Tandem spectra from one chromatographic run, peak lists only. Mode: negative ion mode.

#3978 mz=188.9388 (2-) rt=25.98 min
ProductMz	188.9392	56.9947	59.9842	206.9498	162.9596	155.8393	88.6065	77.3193	184.4793	74.1309	70.9384	121.7849	71.1067	74.0806	184.1146	54.1252	77.4115	74.1265	88.4128	88.5173	71.0730	80.9490	77.4756	71.0298	150.7082	80.6038	97.2443	133.6068
Relative	100	30	25	20	3	1	1	1	1	1	1	1	1	1	1	1	1	1	1	1	1	1	1	1	1	1	1	1

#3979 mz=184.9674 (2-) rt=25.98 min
ProductMz	122.9667	166.9568	60.9921	140.9774	56.9947	184.9672	96.9868	59.9842	76.6390	77.9441	83.7600	86.3658	83.7914	159.0732	54.1281	91.1716	64.7415	80.8545
Relative	100	42	29	22	20	15	6	3	1	1	1	1	1	1	1	1	1	1

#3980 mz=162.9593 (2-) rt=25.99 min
ProductMz	56.9947	122.9667	166.9564	162.9595	140.9772	184.9672	155.6715	59.9840	133.4550	74.1455	155.6591	183.9153	96.2272	70.9609	107.8791	77.1779	133.4649	80.8187	77.2267	184.4762	71.1110	66.8660	101.2420	71.0339	62.7812	71.1878	77.3640	74.1273
Relative	100	70	33	29	18	10	4	3	3	3	3	3	3	2	2	2	2	2	2	2	2	2	2	2	2	2	2	2

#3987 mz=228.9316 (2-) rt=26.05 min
ProductMz	188.9391	56.9947	206.9498	228.9321	59.9842	162.9592
Relative	100	24	18	16	13	3

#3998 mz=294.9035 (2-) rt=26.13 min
ProductMz	188.9391	294.9041	56.9947	59.9842	206.9497	312.9150	162.9594	300.3291	250.9399
Relative	100	70	31	20	19	18	3	2	2

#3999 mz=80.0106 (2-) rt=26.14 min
ProductMz	86.3706	74.1196	71.0601	77.9491	71.0649	68.1913	58.9400	71.1120	68.1954	54.1308	88.5136	77.3748	68.2175	84.6370	74.1141	68.1692	70.9616	84.5510	77.3236	88.6184	65.5168	88.5855	62.9509	74.0705
Relative	100	95	94	92	88	81	81	80	80	80	79	77	76	75	74	73	72	71	71	67	65	64	64	62

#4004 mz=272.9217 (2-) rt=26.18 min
ProductMz	228.9321	188.9391	56.9947	206.9501	272.9225	59.9842	133.5966	155.8286	121.7843	77.1952	86.3617	77.3036	77.9425	73.9436	70.9401	112.1249	114.9642	205.9963	220.8404	96.2280	73.8725	155.8150	172.4717	74.1165	155.8458	80.3039	159.0724	71.5735
Relative	100	76	34	14	13	13	2	2	2	2	2	2	2	2	2	1	1	1	1	1	1	1	1	1	1	1	1	1

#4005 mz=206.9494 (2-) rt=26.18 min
ProductMz	188.9391	162.9596	206.9497	56.9947	59.9842	122.9669
Relative	100	25	19	19	12	5

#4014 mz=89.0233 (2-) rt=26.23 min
ProductMz	89.0234	71.0124	87.0075	80.2938	76.8405	76.8136	59.0125	107.8798	106.8388	96.7392	76.9520	70.8268	84.0789	70.6946	101.8239	84.1965	54.1249	83.9747	76.9456	64.4139	65.1308	84.2535	58.9344
Relative	100	3	1	1	1	1	1	1	1	1	1	1	1	1	1	1	1	1	1	1	1	1	1

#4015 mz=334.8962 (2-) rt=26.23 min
ProductMz	334.8968	294.9041	56.9947	188.9390	312.9149	59.9842	356.9053	228.9324	206.9496	76.8193	114.9639
Relative	100	71	37	22	17	10	4	3	3	1	1

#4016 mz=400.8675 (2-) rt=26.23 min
ProductMz	400.8687	294.9042	56.9947	188.9391	312.9146	59.9842	206.9496	300.3267	356.9051	155.7160	77.4433	133.5027	84.5249	77.4092	77.4135	77.3384	77.4262	77.4305	71.1347	100.0378	84.6061	74.1705	80.9383	159.0576	220.6918	71.0931	92.7996	77.9394
Relative	100	36	31	20	10	7	3	2	2	1	1	1	1	1	1	1	1	1	1	1	1	1	1	1	1	1	1	1

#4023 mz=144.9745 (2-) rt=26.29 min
ProductMz	56.9947	60.9920	133.6406	100.9846	71.0263	84.5451	155.8835	77.5634	121.7844	155.8706	71.1486	63.0215	74.3493	77.3674	132.4988	84.8380	77.6152	51.4303	71.2582	61.2609	64.7362
Relative	100	15	7	6	6	5	5	5	5	5	5	4	4	4	4	4	4	4	4	4	3

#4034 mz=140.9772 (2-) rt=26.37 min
ProductMz	74.9929	56.9945	122.9661	133.5559	60.9921	96.2343	77.5056	97.5379	74.2408	77.8237	155.7768	65.5938	107.8859	80.8071	54.1305	74.9968	77.3848	74.2953	84.5782	101.3106	71.0558	77.3331	77.3113	77.7563
Relative	100	62	26	24	23	21	18	17	17	16	16	16	16	15	15	15	14	14	14	13	13	13	13	12

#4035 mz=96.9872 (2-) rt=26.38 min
ProductMz	56.9947	78.9655	78.9579	77.3586	77.3634	74.1053	77.3491	74.1242	71.0447	77.3792	107.8848	74.1006	71.0491	77.3537	71.0826	62.9271	58.9384	92.7938	80.8359	68.1777	77.7665	77.3028	84.5533	76.9688	102.0007	77.9467	71.0667	71.0362
Relative	100	53	25	12	11	11	11	10	10	10	10	10	9	9	9	9	9	8	8	8	8	8	8	8	8	8	8	8

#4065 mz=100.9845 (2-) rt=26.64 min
ProductMz	56.9947	60.9920
Relative	100	57

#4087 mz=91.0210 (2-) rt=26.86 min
ProductMz	74.9897	93.0003	91.0211	59.9662	75.9612	59.0126
Relative	100	69	17	12	5	2

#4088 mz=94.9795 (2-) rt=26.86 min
ProductMz	76.9690	94.9797	58.9707
Relative	100	38	2

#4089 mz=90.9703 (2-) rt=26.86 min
ProductMz	74.9897	93.0004	59.9662	90.9703	75.9613	59.0125
Relative	100	66	11	9	5	2

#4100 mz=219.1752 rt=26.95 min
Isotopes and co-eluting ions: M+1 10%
ProductMz	219.1754	184.0457	203.1431	215.0918	75.9935
Relative	100	1	1	1	1

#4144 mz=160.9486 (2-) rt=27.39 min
ProductMz	60.9920	72.9687	116.9586	160.9484	120.9712	96.2248
Relative	100	48	24	4	1	1

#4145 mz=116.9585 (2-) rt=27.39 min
ProductMz	60.9920	72.9686	73.0282	73.9054	77.1509	77.9432	121.7880	133.3650	84.4976	77.3605	73.9321	70.6976	70.8141	74.1026	70.7890	60.3252	74.0104	53.0943	70.8853	67.9554	88.3031	57.7671	58.2507	60.7889	52.7932
Relative	100	31	14	4	3	3	3	3	3	3	3	2	2	2	2	2	2	2	2	2	2	2	2	2	2

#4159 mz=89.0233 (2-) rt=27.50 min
ProductMz	89.0234	71.0125	87.0073	80.1909	83.8258	70.6970	72.9919	54.1283	79.6956	84.0598	80.2508	70.4857	71.6607	62.3499	104.1558
Relative	100	3	3	1	1	1	1	1	1	1	1	1	1	1	1

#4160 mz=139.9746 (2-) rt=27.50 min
ProductMz	86.3606	83.7573	107.8746	84.3560	121.7803	73.3179	109.8328	58.9347	68.1784	70.3841	59.3382	61.7460
Relative	100	100	96	94	87	86	84	83	78	77	76	74

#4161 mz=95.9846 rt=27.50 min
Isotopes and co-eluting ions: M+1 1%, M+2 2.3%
ProductMz	77.9685	64.4141	73.8071	52.6030
Relative	100	7	6	5

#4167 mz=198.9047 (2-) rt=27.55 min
ProductMz	60.9920	154.9150	198.9052	172.9253	155.7610	77.4922	86.3633	107.8795	77.4301	77.4631	184.0092	74.1357	59.9841	72.9686	84.5366	71.1130	126.3676	77.4043	71.0780	155.7474	92.7144	96.2258	71.0822	88.6748	74.1726	133.5358	74.2485	121.7861
Relative	100	53	20	3	2	2	2	2	2	2	2	2	2	2	2	2	2	2	2	2	1	1	1	1	1	1	1	1

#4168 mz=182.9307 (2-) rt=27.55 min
ProductMz	138.9407	60.9920	182.9306	156.9517	56.9949	59.9840	155.7216	71.0848	200.9406	133.4991	77.4012	77.4541	96.2194	107.8721	119.6610	77.8121	68.4011	70.6933	81.0153	77.3349	64.4130	77.3957	84.7409	126.3863	133.5090	77.9391	88.5698	81.0475
Relative	100	46	37	18	17	12	5	4	4	3	3	3	3	3	3	3	3	3	3	3	3	3	3	3	2	2	2	2

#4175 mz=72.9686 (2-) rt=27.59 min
ProductMz	70.6851	58.9339	76.9899	77.1130	84.3146	77.7658	60.2904	64.7455	70.7703	84.2005	62.6744	70.6605	70.8401	84.0663	65.2800	54.7526
Relative	100	89	89	86	84	82	80	78	78	78	78	77	76	70	69	69

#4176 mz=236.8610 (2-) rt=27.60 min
ProductMz	236.8613	72.9687	59.9842	60.9920	130.9377	184.4737	254.8704	107.8782	155.6277	86.3610	116.9584	54.1258	138.3383	216.5027	96.2235	77.3823	80.7003	92.8385	77.2281	88.5700	97.4131	74.0789
Relative	100	39	23	6	3	1	1	1	1	1	1	1	1	1	1	1	1	1	1	1	1	1

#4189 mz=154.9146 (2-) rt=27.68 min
ProductMz	72.9688	59.9842	133.6865	159.0496	54.1209	77.9334	76.5759	106.2034	73.2372	125.0625	149.0869	70.6682	118.3443	57.6481	55.7172	62.6970	145.3964
Relative	100	81	19	16	16	15	13	13	11	11	11	11	11	11	11	11	10

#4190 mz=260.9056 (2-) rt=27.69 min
ProductMz	60.9920	116.9586	154.9149	198.9052	204.9130	72.9687	160.9487	59.9839	133.3213	56.9945	216.9151	260.9060	96.2131	172.9247	70.7540	77.0519	159.0459	155.5116	121.7691	138.5466	220.3799	77.0928	107.8656	77.0658	73.8483	77.2178	70.7856	80.5610
Relative	100	89	53	42	35	30	27	9	4	4	4	4	3	3	3	3	3	3	3	3	3	3	3	3	3	3	3	3

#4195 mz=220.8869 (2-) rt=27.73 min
ProductMz	220.8872	59.9842	56.9947	72.9687	60.9917	133.5876	155.8189	120.9712	133.5989	74.0876	77.3422	74.2563	107.8697	184.0934	138.5515	71.0484	74.1801	74.1844	238.8982	71.0338	121.7747	92.8052	86.3556	84.2429
Relative	100	27	23	8	1	1	1	1	1	1	1	1	1	1	1	1	1	1	1	1	1	1	1	1

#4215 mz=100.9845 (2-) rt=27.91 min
ProductMz	56.9947	60.9920	77.3701	80.8523	71.0621	74.1180	74.1131	77.4576	77.3752	88.5477	71.0575	70.9983	107.8705	92.8139	86.3610	84.5690	84.5629	74.1950	71.1486	77.3237	102.7405	80.7973	107.6409	74.0505	80.8468	56.9450	71.1723	64.4127
Relative	100	55	6	6	6	5	4	4	4	4	4	4	4	4	4	4	4	4	4	4	3	3	3	3	3	3	3	3

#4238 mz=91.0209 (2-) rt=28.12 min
ProductMz	74.9898	93.0004	91.0211	59.9662	75.9611	59.0127
Relative	100	65	16	12	4	2

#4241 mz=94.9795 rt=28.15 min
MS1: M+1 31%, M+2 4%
ProductMz	76.9690	94.9797	58.9708
Relative	100	40	2

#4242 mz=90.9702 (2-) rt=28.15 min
ProductMz	74.9897	93.0003	59.9662	90.9704	75.9611	59.0128
Relative	100	67	11	8	5	3

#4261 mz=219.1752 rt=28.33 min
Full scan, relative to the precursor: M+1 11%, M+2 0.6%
ProductMz	219.1755	77.9430	58.9369	74.0547	54.0467	71.0546
Relative	100	1	1	1	1	1

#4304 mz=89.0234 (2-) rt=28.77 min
ProductMz	89.0234	71.0124	87.0070	76.9996	107.8830	70.8055	58.9377	77.0088	70.5619	86.3656	96.2322	65.0135	77.0041	82.7384	77.9480	65.0172	73.5953	101.5919	67.6368	70.6595	101.8503	65.3005	105.6776	54.2479	103.8336	67.6316	73.7832
Relative	100	3	1	1	1	1	1	1	1	1	1	1	1	1	1	1	1	1	1	1	1	1	1	1	1	1	1

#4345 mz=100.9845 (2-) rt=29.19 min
ProductMz	56.9947	60.9920	70.6934	86.3604	77.0205	107.8763	70.7583	73.7346	70.7319	77.9403	73.7759	77.7514	84.1525	88.1137	67.8731	70.5813	67.8977	54.7362	70.6856	70.7360	67.8291	67.8771	65.1642	84.4777	73.6360	65.1872
Relative	100	51	5	4	4	4	4	4	3	3	3	3	3	3	3	3	3	3	3	3	3	3	3	3	3	2

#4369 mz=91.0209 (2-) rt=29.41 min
ProductMz	74.9897	93.0003	91.0212	59.9662	75.9612	59.0126
Relative	100	67	18	11	5	2

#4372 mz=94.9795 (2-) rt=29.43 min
ProductMz	76.9690	94.9797	58.9709
Relative	100	42	3

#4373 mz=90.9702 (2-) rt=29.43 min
ProductMz	74.9897	93.0003	59.9662	90.9703	75.9612	59.0127
Relative	100	70	12	9	4	2

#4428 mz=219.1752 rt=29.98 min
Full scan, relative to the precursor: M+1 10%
ProductMz	219.1755	77.9472	70.8835	73.9776	73.8993	80.8965	183.9610
Relative	100	1	1	1	1	1	1

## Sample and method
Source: Homo sapiens
MS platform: Thermo Q Exactive HF hybrid Orbitrap
Clinical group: not peanut allergic (tolerant)
Time: infancy
Material: feces
This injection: allergic infant: Tolerant infant; chromatography: HILIC; SeQuant ZIC-pHILIC (150 x 2.1 mm,5um)
Project: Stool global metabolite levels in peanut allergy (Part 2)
